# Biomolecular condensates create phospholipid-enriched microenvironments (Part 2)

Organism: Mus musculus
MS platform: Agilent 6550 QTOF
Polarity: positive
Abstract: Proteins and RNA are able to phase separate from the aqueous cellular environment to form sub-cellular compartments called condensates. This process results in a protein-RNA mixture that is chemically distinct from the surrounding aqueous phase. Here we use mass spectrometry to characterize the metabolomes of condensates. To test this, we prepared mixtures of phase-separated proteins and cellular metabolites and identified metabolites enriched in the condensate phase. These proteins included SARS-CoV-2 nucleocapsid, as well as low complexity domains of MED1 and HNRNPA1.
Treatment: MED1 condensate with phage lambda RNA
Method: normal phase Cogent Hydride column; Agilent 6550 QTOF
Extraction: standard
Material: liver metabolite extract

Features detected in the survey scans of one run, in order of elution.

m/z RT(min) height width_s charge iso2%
384.0 26.66 1.2e4 17 - -
461.4 26.66 9.9e3 14 1 -
130.2 26.66 8.0e3 6 - -
739.0 26.66 6.4e3 12 - -
1067.1 26.66 4.4e3 8 - -
796.9 26.66 3.3e3 5 - -
355.0 26.66 2.9e3 7 - -
297.2 26.66 2.5e3 6 - -
397.3 26.66 2.1e3 4 - -
134.1 26.68 3.2e4 5 - -
737.0 26.68 1.6e4 10 1 -
153.1 26.68 9.9e3 8 - -
85.1 26.68 7.8e3 8 - -
759.0 26.68 6.4e3 9 - -
315.2 26.68 4.6e3 6 - -
327.3 26.68 3.2e3 7 - -
401.2 26.68 3.0e3 6 - -
357.2 26.68 2.7e3 15 - -
253.2 26.68 2.2e3 5 - -
449.3 26.69 1.4e4 19 - -
192.1 26.69 1.1e4 12 - -
110.1 26.69 8.0e3 6 - -
191.1 26.69 5.7e3 9 - -
180.1 26.69 5.7e3 10 - -
429.4 26.69 4.9e3 8 - -
329.2 26.69 4.4e3 7 - -
245.1 26.69 3.6e3 6 - -
341.3 26.69 3.1e3 6 - -
259.2 26.69 3.0e3 7 - -
239.2 26.69 2.7e3 6 - -
337.2 26.69 2.5e3 14 - -
286.3 26.69 2.5e3 6 - -
342.1 26.69 2.2e3 7 - -
176.1 26.71 4.0e4 12 1 -
119.1 26.71 1.9e4 39 - -
247.1 26.71 1.5e4 8 - -
721.0 26.71 8.1e3 10 - -
259.1 26.71 6.8e3 9 - -
357.3 26.71 3.6e3 8 - -
235.1 26.71 3.5e3 7 - -
385.3 26.71 3.4e3 6 - -
385.3 26.71 3.3e3 7 - -
231.1 26.71 3.1e3 8 - -
752.0 26.71 2.7e3 7 - -
699.1 26.73 2.5e4 13 1 23
462.1 26.73 1.4e4 5 - -
1029.1 26.73 8.9e3 8 1 -
433.2 26.73 5.9e3 4 - -
187.1 26.73 5.1e3 5 - -
399.3 26.73 4.3e3 8 - -
287.2 26.73 4.1e3 18 - -
421.3 26.73 3.9e3 9 - -
1031.1 26.73 3.8e3 7 - -
355.3 26.73 3.0e3 8 - -
350.2 26.74 2.1e4 7 - -
369.2 26.74 5.9e3 9 - -
675.1 26.74 5.4e3 6 - -
232.2 26.74 4.3e3 10 - -
663.1 26.76 1.5e4 21 - -
991.1 26.76 1.4e4 17 - -
683.1 26.76 1.3e4 16 - -
46.1 26.76 1.0e4 17 - -
993.1 26.76 5.7e3 6 - -
285.2 26.78 6.5e3 9 - -
923.0 26.78 5.5e3 14 - -
95.1 26.78 5.4e3 9 - -
662.1 26.81 1.7e4 23 - -
213.2 26.82 1.1e4 18 - -
201.1 26.82 1.0e4 16 - -
975.2 26.84 9.5e3 11 - -
645.1 27.07 4.0e4 87 - -
203.1 27.11 1.6e4 39 - -
269.2 27.11 1.3e4 30 - -
241.2 27.12 1.4e4 27 - -
222.1 27.14 2.2e4 95 - -
227.2 27.14 1.3e4 30 - -
325.2 27.24 1.9e4 55 - -
968.1 27.29 1.7e4 51 - -
131.1 27.30 1.6e4 37 - -
420.3 27.36 1.6e4 46 - -
255.2 27.44 1.6e4 44 - -
203.1 27.49 1.6e4 18 - -
342.2 27.54 1.7e4 57 - -
317.1 27.60 2.8e4 63 - -
317.1 27.60 1.7e4 63 - -
306.1 27.62 1.7e4 11 - -
239.1 27.65 1.8e4 68 - -
131.1 27.69 1.7e4 8 - -
638.1 27.72 1.7e4 64 - -
190.1 27.79 1.8e4 63 - -
317.1 27.90 2.7e4 9 - -
638.1 27.98 1.6e4 9 - -
239.1 28.02 1.9e4 7 - -
190.1 28.10 1.7e4 8 - -
638.1 28.43 1.8e4 16 - -
310.1 28.51 1.9e4 97 - -
